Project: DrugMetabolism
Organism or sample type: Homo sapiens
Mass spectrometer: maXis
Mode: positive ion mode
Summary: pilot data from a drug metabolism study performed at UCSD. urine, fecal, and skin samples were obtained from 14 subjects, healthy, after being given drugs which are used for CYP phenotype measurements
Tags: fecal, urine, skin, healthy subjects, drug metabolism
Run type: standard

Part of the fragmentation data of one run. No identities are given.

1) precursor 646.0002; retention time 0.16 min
high (20-100%): m/z 644.010
mid (5-20%): m/z 176.975,643.949
low (0-5%): m/z 366.922

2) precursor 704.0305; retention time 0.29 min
high (20-100%): m/z 644.012
mid (5-20%): m/z 622.024,645.007,646.024
low (0-5%): m/z 644.675

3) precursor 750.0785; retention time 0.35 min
high (20-100%): m/z 129.052
mid (5-20%): m/z 130.053,236.953,310.934,388.873,426.895,554.769,605.192,626.815,639.054,647.021,647.915,703.981
low (0-5%): m/z 168.038,582.688,602.006,623.785,706.982

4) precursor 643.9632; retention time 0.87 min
high (20-100%): m/z 278.970,514.824,522.509,548.925,582.865

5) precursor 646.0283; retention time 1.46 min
high (20-100%): m/z 644.011
low (0-5%): m/z 507.906

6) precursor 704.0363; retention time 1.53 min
high (20-100%): m/z 644.014,645.004
mid (5-20%): m/z 369.118,562.926,645.047,646.009
low (0-5%): m/z 393.064,593.670,597.919,643.901

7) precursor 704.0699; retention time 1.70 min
high (20-100%): m/z 644.013
mid (5-20%): m/z 572.804,645.024,646.015
low (0-5%): m/z 543.287,582.006,665.954

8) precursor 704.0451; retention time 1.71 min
high (20-100%): m/z 644.010,645.015
mid (5-20%): m/z 80.946,610.885,643.937,646.024,647.008
low (0-5%): m/z 301.093,332.917,351.866,419.093,467.802,612.850

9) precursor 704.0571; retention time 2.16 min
high (20-100%): m/z 644.019
mid (5-20%): m/z 83.021,118.971,266.319,320.949,416.828,434.813,449.898,459.548,466.838,490.829,502.833,506.736,601.879,608.757,633.698,643.940,645.001,646.006,647.030
low (0-5%): m/z 645.332

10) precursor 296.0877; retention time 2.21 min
high (20-100%): m/z 296.089
mid (5-20%): m/z 90.975,192.928,193.087,237.025,254.072,268.061,272.894
low (0-5%): m/z 236.071,287.050

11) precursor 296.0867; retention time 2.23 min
high (20-100%): m/z 296.090
mid (5-20%): m/z 143.078,185.983,236.059,236.828

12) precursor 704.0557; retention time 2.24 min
high (20-100%): m/z 644.015,645.012
mid (5-20%): m/z 135.001,257.923,502.848,526.916,528.711,646.001,648.640
low (0-5%): m/z 154.068,268.881,438.904,468.920,498.747,600.791,640.897

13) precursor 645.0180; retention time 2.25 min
high (20-100%): m/z 246.949,431.959,448.741,465.792,524.764,525.829,531.769,619.968

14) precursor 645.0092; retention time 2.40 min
high (20-100%): m/z 158.118,250.923,269.094,291.933,304.136,306.957,340.875,423.766,449.979,494.901,509.089,510.793,545.257,557.840,560.692,577.813

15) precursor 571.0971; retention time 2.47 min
high (20-100%): m/z 301.072
mid (5-20%): m/z 293.013,302.075,303.071

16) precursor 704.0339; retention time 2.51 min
high (20-100%): m/z 644.014
mid (5-20%): m/z 135.005,140.907,315.006,408.891,434.872,528.838,539.073,548.984,588.517,596.905,602.813,604.258,644.948,645.013,646.039,656.941,659.751,669.984
low (0-5%): m/z 537.452,614.986

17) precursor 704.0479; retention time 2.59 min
high (20-100%): m/z 644.013
mid (5-20%): m/z 352.912,366.924,626.205,643.912,644.961,645.005,646.026
low (0-5%): m/z 344.858,409.741,422.934,430.938,462.788

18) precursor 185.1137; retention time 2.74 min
high (20-100%): m/z 163.114,185.114
mid (5-20%): m/z 149.011,155.055,160.968,162.005,162.996
low (0-5%): m/z 128.953,139.964

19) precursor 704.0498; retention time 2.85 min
high (20-100%): m/z 644.012
mid (5-20%): m/z 194.095,226.950,232.023,340.966,406.908,417.973,462.977,495.164,501.892,579.009,645.012,701.486
low (0-5%): m/z 90.977,498.812,512.901

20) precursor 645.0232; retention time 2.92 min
high (20-100%): m/z 90.975,312.906,332.861,366.986,376.738,441.943,448.980,458.400,523.048,548.918,552.687,562.806,566.987,576.727,624.691,626.059,645.025

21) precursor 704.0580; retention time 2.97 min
high (20-100%): m/z 644.007,645.014
mid (5-20%): m/z 80.947,134.016,203.077,270.106,386.927,406.772,452.896,488.711,488.783,496.794,538.824,548.826,622.352,636.611,668.919
low (0-5%): m/z 530.818,586.889,624.980,645.502

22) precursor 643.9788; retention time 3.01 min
high (20-100%): m/z 304.929,356.949,358.886,373.788,380.211,385.834,388.883,390.979,411.007,446.884,479.844,480.867,482.810,493.775,531.010,549.737,583.052,607.089,625.945

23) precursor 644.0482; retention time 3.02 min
high (20-100%): m/z 82.946,136.925,195.881,283.136,333.064,350.029,350.888,355.042,363.195,442.885,462.943,486.010,531.903,532.231,543.912,558.872,562.735,567.047,571.733,579.078,596.808,627.337,641.722
mid (5-20%): m/z 538.859,587.142

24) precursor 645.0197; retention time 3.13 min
high (20-100%): m/z 260.935,275.797,346.844,400.890,426.781,438.923,444.011,450.833,459.007,520.886,556.955,590.352

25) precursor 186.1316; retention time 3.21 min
high (20-100%): m/z 127.095,145.105,163.115,181.125,186.129
mid (5-20%): m/z 75.026,79.021,95.014,101.042,107.051,144.985,147.099,163.041,163.089,163.938,164.119,181.019
low (0-5%): m/z 127.069,167.103

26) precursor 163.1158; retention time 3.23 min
high (20-100%): m/z 98.986,101.035,110.040,113.043,116.965,122.045,128.049,131.038,137.054,149.061
mid (5-20%): m/z 77.001,86.003,99.987,109.021,115.964,119.041,120.043,127.093,130.064,132.003,134.982,138.055,140.063,142.985,149.182,152.066

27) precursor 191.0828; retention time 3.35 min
high (20-100%): m/z 191.085
mid (5-20%): m/z 126.998,135.008,162.085,165.069

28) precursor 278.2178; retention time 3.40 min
high (20-100%): m/z 117.068,191.084,233.130
mid (5-20%): m/z 91.054,105.069,155.083,178.075,179.082,192.088,204.092,205.098,218.109,234.134
low (0-5%): m/z 84.082,203.085,219.106

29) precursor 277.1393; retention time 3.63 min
high (20-100%): m/z 117.068,233.129,277.138
mid (5-20%): m/z 80.951,129.070,191.086,192.104,193.942,193.974,217.097,222.079,233.098,234.130,235.829

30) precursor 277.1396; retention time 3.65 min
high (20-100%): m/z 277.138
mid (5-20%): m/z 233.134,254.919,263.923
low (0-5%): m/z 117.069,151.984,155.084,156.087,218.106,221.074,248.894,252.860

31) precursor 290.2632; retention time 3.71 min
high (20-100%): m/z 90.976,180.158,222.883,278.936,288.255

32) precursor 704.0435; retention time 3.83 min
high (20-100%): m/z 644.008
mid (5-20%): m/z 83.011,99.987,216.942,408.756,420.832,442.846,473.051,542.909,572.747,638.948,644.554,645.014
low (0-5%): m/z 328.879,364.812,374.909,392.910,434.733,439.693,458.863,484.822,518.770,547.149,550.008,659.990

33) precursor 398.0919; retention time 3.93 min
high (20-100%): m/z 336.119,337.125,398.090
mid (5-20%): m/z 116.964,240.067,258.085,276.092,280.060,298.075,299.074,316.080,334.087,334.955,335.095,339.122,346.091,360.065,370.062
low (0-5%): m/z 84.082,354.136

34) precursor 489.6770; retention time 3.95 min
high (20-100%): m/z 268.095,333.111,342.116,489.677
mid (5-20%): m/z 280.061,314.083,319.094,328.099,343.119
low (0-5%): m/z 269.098,298.074,305.080,334.113

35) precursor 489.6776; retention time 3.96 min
high (20-100%): m/z 268.094,333.112,342.116,489.677
mid (5-20%): m/z 280.062,298.075,314.082,319.094,328.099,343.119
low (0-5%): m/z 269.096,334.113

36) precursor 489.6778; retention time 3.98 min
high (20-100%): m/z 268.094,333.112,342.116,489.679
mid (5-20%): m/z 280.060,298.075,328.099,334.110
low (0-5%): m/z 258.077,269.100,314.088,319.094,329.105,343.116,344.110,398.094

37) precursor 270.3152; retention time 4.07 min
high (20-100%): m/z 186.220,222.903
mid (5-20%): m/z 172.081

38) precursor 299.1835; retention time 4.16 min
high (20-100%): m/z 299.184
mid (5-20%): m/z 83.088,214.863,235.199
low (0-5%): m/z 268.100

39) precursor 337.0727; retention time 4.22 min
high (20-100%): m/z 139.035,149.055,212.785,274.207,281.081,308.087

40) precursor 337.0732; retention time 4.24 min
high (20-100%): m/z 80.947,256.313,277.978,315.185,317.049,335.224
